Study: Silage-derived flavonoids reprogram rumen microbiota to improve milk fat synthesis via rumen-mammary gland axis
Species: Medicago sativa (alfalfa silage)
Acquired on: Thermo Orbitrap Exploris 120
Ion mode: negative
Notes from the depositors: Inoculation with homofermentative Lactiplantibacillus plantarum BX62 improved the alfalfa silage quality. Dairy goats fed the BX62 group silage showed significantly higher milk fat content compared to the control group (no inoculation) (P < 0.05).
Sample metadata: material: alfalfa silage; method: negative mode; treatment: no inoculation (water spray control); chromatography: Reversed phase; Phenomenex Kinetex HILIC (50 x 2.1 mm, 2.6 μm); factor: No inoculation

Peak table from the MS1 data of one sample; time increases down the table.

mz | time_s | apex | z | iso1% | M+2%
273.2061 | 252 | 1.5e6 | - | - | -
975.6011 | 252 | 1.4e6 | 1 | 54 | -
645.4326 | 252 | 1.3e6 | - | - | -
699.3834 | 252 | 1.1e6 | 2 | 64 | -
765.3594 | 252 | 1.1e6 | - | - | -
692.4077 | 252 | 1.1e6 | - | - | -
323.6871 | 252 | 9.4e5 | - | - | -
621.4348 | 253 | 7.6e6 | 1 | 40 | -
1057.4820 | 253 | 7.2e6 | - | - | -
623.4506 | 253 | 5.8e6 | 1 | 40 | 12
449.2529 | 253 | 3.9e6 | 1 | 33 | -
498.2455 | 253 | 3.3e6 | 2 | 55 | -
323.2213 | 253 | 1.7e6 | - | - | -
1059.4880 | 253 | 1.6e6 | 1 | 34 | -
423.2361 | 253 | 9.3e5 | - | - | -
440.2218 | 253 | 9.2e5 | 2 | 62 | -
345.1972 | 253 | 3.3e6 | 2 | 34 | -
693.3467 | 253 | 2.7e6 | 1 | 42 | -
383.2425 | 253 | 2.6e6 | 1 | 22 | -
165.1277 | 253 | 1.4e6 | - | - | -
367.1926 | 253 | 9.8e5 | - | - | -
520.2401 | 253 | 6.1e6 | - | - | -
357.2631 | 253 | 3.1e6 | 1 | 25 | -
736.3973 | 253 | 2.6e6 | - | - | -
691.4041 | 253 | 2.3e6 | - | - | -
635.4143 | 253 | 2.0e6 | 1 | 50 | -
235.0966 | 253 | 1.6e6 | - | - | -
705.3831 | 253 | 1.6e6 | 1 | 41 | -
299.2217 | 253 | 9.7e5 | - | - | -
533.3832 | 254 | 6.8e6 | 1 | 34 | -
650.3971 | 254 | 4.9e6 | - | - | -
457.1885 | 254 | 3.7e6 | - | - | -
361.1769 | 254 | 1.9e6 | - | - | -
269.1748 | 254 | 1.9e6 | - | - | -
411.2367 | 254 | 1.8e6 | 1 | 25 | -
353.2321 | 254 | 1.8e6 | - | - | -
865.4191 | 254 | 1.2e6 | 1 | 54 | -
257.1746 | 254 | 1.1e6 | - | - | -
499.3054 | 254 | 1.0e6 | - | - | -
197.0963 | 254 | 3.2e6 | - | - | -
289.1799 | 255 | 4.4e6 | 1 | 21 | -
527.3494 | 255 | 2.8e6 | 1 | 33 | 38
551.3936 | 255 | 2.2e6 | 1 | 43 | -
617.4036 | 255 | 2.1e6 | 1 | 39 | -
393.2398 | 255 | 2.1e6 | 1 | 28 | -
72.3795 | 255 | 2.0e6 | - | - | -
265.1800 | 255 | 1.6e6 | - | - | -
408.2737 | 255 | 1.5e6 | - | - | -
633.3985 | 255 | 1.1e6 | - | - | -
211.1694 | 255 | 1.1e6 | - | - | -
337.2370 | 255 | 9.5e5 | - | - | -
209.1174 | 255 | 6.2e6 | 1 | 13 | -
343.1666 | 255 | 5.9e6 | 1 | 22 | 29
455.1576 | 255 | 5.1e6 | 1 | 22 | -
554.3679 | 255 | 2.1e6 | - | - | -
397.2217 | 255 | 1.6e6 | - | - | -
615.3881 | 255 | 1.4e6 | - | - | -
341.2682 | 255 | 9.7e5 | - | - | -
339.2162 | 255 | 7.2e6 | 1 | 25 | -
370.1855 | 255 | 1.8e6 | - | - | -
427.2682 | 255 | 1.8e6 | - | - | -
1027.5137 | 255 | 1.5e6 | 1 | 82 | -
797.4665 | 255 | 1.0e6 | - | - | -
397.2579 | 256 | 5.2e6 | 1 | 24 | -
491.2560 | 256 | 3.5e6 | 2 | 57 | -
983.5197 | 256 | 1.7e6 | - | - | -
410.2898 | 256 | 1.6e6 | - | - | -
513.2517 | 256 | 1.2e6 | - | - | -
403.2240 | 256 | 1.0e6 | - | - | -
460.2535 | 256 | 9.2e5 | - | - | -
485.3257 | 256 | 5.2e6 | 1 | 33 | -
72.3796 | 256 | 2.7e6 | - | - | -
101.2785 | 256 | 1.6e6 | - | - | -
72.4911 | 256 | 1.1e6 | - | - | -
469.0793 | 257 | 6.1e6 | - | - | -
559.3623 | 257 | 4.8e6 | 1 | 41 | 10
953.4705 | 257 | 3.1e6 | 1 | 61 | -
515.3729 | 257 | 2.8e6 | 1 | 33 | -
969.5080 | 257 | 1.7e6 | 2 | 127 | -
714.4043 | 257 | 1.5e6 | 1 | 48 | -
424.2088 | 257 | 5.2e6 | 2 | 50 | -
425.2160 | 257 | 3.8e6 | 2 | 36 | -
984.5101 | 257 | 3.4e6 | 2 | 95 | -
909.4827 | 257 | 1.9e6 | 1 | 61 | -
104.7245 | 257 | 1.9e6 | - | - | -
895.4342 | 257 | 1.4e6 | - | - | -
407.2545 | 257 | 1.1e6 | - | - | -
418.2431 | 257 | 1.1e6 | - | - | -
948.4777 | 257 | 4.4e6 | - | - | -
893.4149 | 257 | 3.9e6 | 1 | 48 | -
506.2610 | 257 | 3.2e6 | 2 | 60 | -
807.4143 | 257 | 2.0e6 | - | - | -
950.4762 | 257 | 1.7e6 | 1 | 30 | -
378.2481 | 257 | 1.6e6 | - | - | -
408.1769 | 257 | 1.2e6 | - | - | -
1013.5311 | 257 | 1.0e6 | 1 | 66 | -
351.2290 | 258 | 4.4e6 | 1 | 23 | -
786.4276 | 258 | 3.2e6 | 2 | 87 | -
941.4573 | 258 | 1.9e6 | - | - | -
425.1469 | 258 | 1.6e6 | - | - | -
